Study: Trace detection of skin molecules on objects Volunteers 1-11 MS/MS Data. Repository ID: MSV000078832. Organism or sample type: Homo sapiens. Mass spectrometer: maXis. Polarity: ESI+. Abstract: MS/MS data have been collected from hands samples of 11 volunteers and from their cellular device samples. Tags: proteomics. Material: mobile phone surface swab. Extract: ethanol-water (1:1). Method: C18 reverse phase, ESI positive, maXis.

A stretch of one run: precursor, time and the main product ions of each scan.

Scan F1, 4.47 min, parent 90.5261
data = [(79.0187, 100.0), (79.1407, 18.5), (88.0237, 27.8)]

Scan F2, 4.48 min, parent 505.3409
data = [(221.1133, 79.7), (241.1618, 77.0), (245.0536, 75.6), (255.0892, 72.9), (263.1600, 79.7), (267.1142, 70.3), (313.0977, 71.6), (355.1274, 70.3), (386.1505, 94.5), (456.2642, 75.6), (459.2898, 75.6), (498.0834, 95.9), (502.2628, 85.1), (503.2829, 100.0)]

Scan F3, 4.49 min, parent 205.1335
data = [(113.9610, 15.3), (124.8552, 30.5), (138.0915, 20.3), (138.1289, 26.0), (154.9882, 14.7), (177.0161, 26.0), (178.1156, 29.9), (194.1125, 29.4), (197.0580, 28.2), (198.1036, 31.6), (202.0957, 27.1), (205.1319, 100.0)]

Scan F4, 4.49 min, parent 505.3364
data = [(124.0790, 17.2), (188.0960, 13.5), (204.0684, 12.4), (221.1340, 12.4), (226.1336, 13.8), (259.8890, 14.2), (324.1881, 13.8), (410.0889, 12.4), (419.2514, 13.5), (493.0051, 14.2), (494.1319, 13.5), (503.2534, 14.7), (503.2887, 26.8), (505.3346, 100.0)]

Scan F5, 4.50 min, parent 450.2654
data = [(209.0275, 68.6), (217.0772, 61.4), (245.1345, 70.0), (257.1485, 84.3), (262.1543, 74.3), (276.1543, 62.9), (294.9080, 100.0), (324.2561, 74.3), (400.1216, 68.6), (405.6505, 68.6), (409.1752, 84.3), (424.2042, 67.1), (425.2576, 75.8), (448.2828, 62.9)]

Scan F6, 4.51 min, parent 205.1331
data = [(99.9151, 25.1), (121.1015, 31.6), (134.0548, 28.7), (138.1336, 34.5), (159.1132, 22.8), (164.0505, 29.2), (165.1400, 33.3), (178.1156, 28.1), (191.9847, 16.4), (205.1306, 100.0)]

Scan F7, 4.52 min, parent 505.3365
data = [(89.0604, 10.3), (137.0744, 7.1), (155.0981, 13.9), (164.0785, 6.6), (302.1656, 9.3), (338.8974, 6.5), (369.7573, 6.9), (487.2608, 6.9), (487.3294, 6.7), (490.2843, 6.7), (502.3225, 7.1), (503.1787, 7.1), (503.3042, 7.1), (505.3351, 100.0)]

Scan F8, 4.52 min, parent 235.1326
data = [(86.0604, 23.5), (133.0963, 28.7), (154.0784, 33.1), (165.0250, 11.0), (178.8174, 13.2), (184.9786, 9.6), (218.1952, 14.0), (227.0617, 30.2), (233.0800, 23.5), (235.1322, 100.0)]

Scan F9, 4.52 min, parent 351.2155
data = [(97.0592, 46.1), (142.0459, 26.0), (157.1100, 31.8), (165.0889, 24.7), (195.1808, 28.6), (201.1751, 33.8), (202.9874, 40.3), (203.1603, 26.0), (216.0616, 28.6), (229.1584, 26.6), (252.1625, 30.5), (307.0878, 26.0), (349.1944, 96.8), (351.2116, 100.0)]

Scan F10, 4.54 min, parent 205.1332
data = [(95.0844, 35.8), (119.0854, 32.5), (163.9358, 34.2), (179.1207, 26.0), (185.9699, 36.6), (205.1337, 100.0)]

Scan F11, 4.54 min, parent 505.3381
data = [(125.1020, 5.8), (133.0870, 6.1), (134.0870, 7.0), (137.0324, 6.2), (139.0819, 7.2), (225.0820, 5.3), (237.7272, 9.6), (241.0691, 5.3), (255.1812, 6.7), (356.3878, 6.6), (494.3441, 6.6), (494.7819, 5.4), (500.7768, 5.9), (505.3322, 100.0)]

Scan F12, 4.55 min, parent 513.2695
data = [(133.0962, 20.3), (134.0847, 20.3), (147.1203, 21.2), (181.1333, 24.2), (253.0760, 24.2), (265.1479, 28.1), (383.1392, 25.5), (409.2234, 28.1), (423.1439, 19.9), (458.2843, 22.1), (498.7759, 27.3), (510.2881, 20.8), (510.7715, 31.2), (513.2669, 100.0)]
